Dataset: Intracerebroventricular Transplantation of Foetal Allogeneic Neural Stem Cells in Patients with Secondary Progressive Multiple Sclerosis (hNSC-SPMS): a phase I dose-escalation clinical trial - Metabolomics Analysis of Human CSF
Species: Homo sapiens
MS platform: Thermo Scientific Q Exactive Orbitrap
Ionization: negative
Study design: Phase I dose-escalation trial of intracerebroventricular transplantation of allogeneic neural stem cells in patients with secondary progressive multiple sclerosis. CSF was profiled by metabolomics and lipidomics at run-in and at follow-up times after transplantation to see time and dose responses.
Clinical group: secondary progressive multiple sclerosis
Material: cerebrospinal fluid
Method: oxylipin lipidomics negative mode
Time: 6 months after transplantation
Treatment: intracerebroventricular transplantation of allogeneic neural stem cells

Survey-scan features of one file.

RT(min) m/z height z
5.62 302.9849 1.3e5 -
5.62 120.9596 9.8e4 -
5.62 355.0333 9.1e4 -
5.62 226.9867 8.9e4 -
5.62 375.0589 8.2e4 -
5.62 244.9972 6.2e4 -
5.63 633.0570 2.8e5 -
5.63 339.0020 2.7e5 -
5.63 460.8378 2.0e5 -
5.63 120.8255 2.0e5 -
5.63 653.0890 1.6e5 -
5.63 208.9757 1.6e5 -
5.63 377.0032 1.6e5 -
5.63 461.8404 1.4e5 -
5.63 555.0968 1.4e5 -
5.63 419.0519 8.9e4 -
5.63 506.8056 8.8e4 -
5.63 459.0029 7.6e4 -
5.63 121.0930 7.3e4 -
5.63 281.0160 2.8e5 -
5.63 549.1307 2.6e5 1
5.63 431.1236 2.0e5 -
5.63 115.4046 1.7e5 -
5.63 393.0705 1.6e5 -
5.63 301.0056 1.1e5 -
5.63 643.0854 1.1e5 -
5.63 340.0009 9.8e4 -
5.63 120.9417 8.1e4 -
5.63 343.0527 5.9e4 -
5.64 537.1337 2.0e5 1
5.64 579.1803 8.3e4 -
5.64 529.1040 1.8e5 -
5.64 338.9899 7.3e4 -
5.65 449.0454 2.6e5 -
5.65 491.0908 1.4e5 -
5.65 525.0776 1.4e5 -
5.66 145.0496 5.4e4 -
5.66 495.0482 9.8e4 -
5.66 537.0776 9.2e4 -
5.66 570.0877 8.1e4 -
5.66 103.0386 5.8e4 -
5.67 312.1722 1.0e5 -
5.67 367.2641 8.4e4 -
5.67 162.8925 3.8e4 -
5.68 725.0864 2.5e5 1
5.68 418.9585 6.9e4 -
5.68 509.0101 1.8e5 1
5.68 361.0804 3.4e4 -
5.69 581.0492 3.2e5 1
5.69 313.6551 3.0e5 -
5.69 165.2613 3.0e5 -
5.69 312.4977 2.6e5 -
5.69 707.0764 2.5e5 -
5.69 285.0650 2.5e5 -
5.69 164.8177 2.5e5 -
5.69 709.0757 2.2e5 1
5.69 708.0768 2.2e5 -
5.69 136.0467 2.1e5 -
5.69 211.0458 1.8e5 -
5.69 167.0192 1.8e5 -
5.69 490.9968 1.7e5 1
5.69 301.0409 1.7e5 -
5.69 717.1061 1.5e5 1
5.69 164.8203 1.4e5 -
5.69 150.9878 1.1e5 -
5.69 133.0678 1.0e5 -
5.69 239.4452 1.0e5 -
5.69 241.0388 9.9e4 -
5.69 223.3758 9.3e4 -
5.69 734.0959 8.9e4 -
5.69 583.0280 8.0e4 -
5.69 378.2763 7.5e4 -
5.69 697.1703 7.5e4 -
5.69 222.6792 7.3e4 -
5.69 118.9612 7.0e4 -
5.69 265.1477 6.3e4 -
5.69 422.1904 6.2e4 -
5.69 341.0738 5.6e4 -
5.69 372.0504 5.2e4 -
5.69 207.0873 4.7e4 -
5.69 283.9943 4.6e4 -
5.69 267.0545 4.6e4 -
5.69 445.3336 3.8e4 -
5.69 143.0702 3.6e4 -
5.69 699.1866 2.9e5 1
5.69 225.0073 2.1e5 -
5.69 357.0141 2.0e5 -
5.69 431.0330 2.0e5 1
5.69 672.1483 2.0e5 1
5.69 210.0659 1.2e5 -
5.69 745.1173 1.1e5 1
5.69 243.0531 1.0e5 -
5.69 358.9933 9.2e4 -
5.69 169.0336 8.5e4 -
5.69 283.0858 8.1e4 -
5.69 227.0219 6.1e4 -
5.69 359.0114 6.0e4 -
5.69 433.0115 5.5e4 -
5.69 565.0169 5.2e4 -
5.69 343.0531 5.2e4 -
5.69 750.0785 5.2e4 -
5.69 238.6754 4.7e4 -
5.69 416.9804 4.7e4 -
5.69 379.2689 4.6e4 -
5.70 315.0575 2.8e5 1
5.70 499.3646 9.7e4 -
5.70 730.1793 4.5e4 -
5.70 157.0108 3.5e4 -
5.71 194.0815 2.2e4 -
5.71 747.1176 5.6e4 -
5.71 511.2338 2.1e4 -
5.72 149.1981 3.1e4 -
5.72 505.9243 2.6e4 -
5.73 239.4440 3.8e4 -
5.73 521.1371 1.6e5 1
5.73 523.0619 2.6e4 -
5.74 795.1480 1.7e5 1
5.74 613.0760 1.3e5 -
5.74 785.0545 9.5e4 1
5.74 614.0770 9.0e4 1
5.74 749.0780 5.1e4 -
5.75 659.0272 2.0e5 1
5.75 669.1208 1.1e5 -
5.76 127.0501 2.3e5 -
5.76 597.0804 1.4e5 1
5.76 589.0701 1.0e5 1
5.77 701.1662 2.3e5 1
5.77 304.9644 1.1e5 -
5.77 347.0113 1.1e5 -
5.77 465.0566 1.0e5 1
5.77 771.1156 9.2e4 1
5.77 710.1659 7.8e4 1
5.77 681.1510 7.4e4 1
5.77 686.1152 5.6e4 1
5.77 414.9977 4.3e4 -
5.77 477.3438 3.5e4 -
5.77 232.9243 3.3e4 -
5.77 680.1548 3.1e4 -
5.77 453.0377 3.0e4 -
5.77 714.1632 2.9e4 -
5.77 419.0509 3.2e5 1
5.77 594.1233 3.1e5 1
5.77 696.1470 1.7e5 -
5.77 522.3255 1.6e5 1
5.77 697.1473 1.4e5 1
5.77 643.1056 1.3e5 -
5.77 423.0094 1.3e5 1
5.77 539.0929 1.1e5 1
5.77 695.1661 1.0e5 -
5.77 519.8341 9.0e4 1
5.77 703.1425 5.0e4 -
5.77 274.9718 4.3e4 -
5.77 301.0057 3.9e4 -
5.77 350.9695 3.6e4 -
5.77 393.0169 3.3e4 -
5.78 571.1118 7.9e4 -
5.78 463.0957 7.4e4 1
5.78 389.0584 5.4e4 -
5.78 573.1097 4.9e4 -
5.78 444.1026 3.7e4 -
5.78 715.1811 3.6e4 -
5.78 725.1777 3.2e4 -
5.78 713.0585 2.7e4 -
5.78 719.1496 2.7e5 1
5.78 240.0636 2.2e5 -
5.78 415.0927 6.7e4 -
5.78 773.2047 6.0e4 1
5.78 748.1681 3.9e4 -
5.78 343.0528 3.9e4 -
5.78 642.0160 3.5e4 -
5.78 639.0364 2.1e4 -
5.79 224.0315 2.5e5 -
5.79 210.0659 1.0e5 -
5.79 167.0192 8.9e4 -
5.79 211.0458 5.9e4 -
5.79 169.0336 4.2e4 -
5.79 164.8178 1.6e5 -
5.79 317.0717 7.2e4 -
5.79 746.1682 6.2e4 -
5.79 572.1118 4.6e4 -
5.79 433.0114 4.2e4 -
5.79 741.1173 4.1e4 -
5.79 593.4790 4.0e4 1
5.79 600.0608 3.1e4 -
5.79 701.0738 2.7e4 -
5.79 416.9803 2.0e4 -
5.80 733.0657 2.5e5 -
5.80 734.0955 2.2e5 1
5.80 165.2608 1.9e5 -
5.80 490.9966 1.9e5 1
5.80 756.1157 1.1e5 -
5.80 757.1151 9.7e4 1
5.80 223.3752 5.7e4 -
5.80 150.9878 3.4e4 -
5.80 742.1182 3.2e4 -
5.80 152.0342 2.3e4 -
5.80 736.0640 2.1e4 -
5.81 255.2329 2.1e5 1
5.81 357.0140 1.7e5 1
5.81 165.2631 1.2e5 -
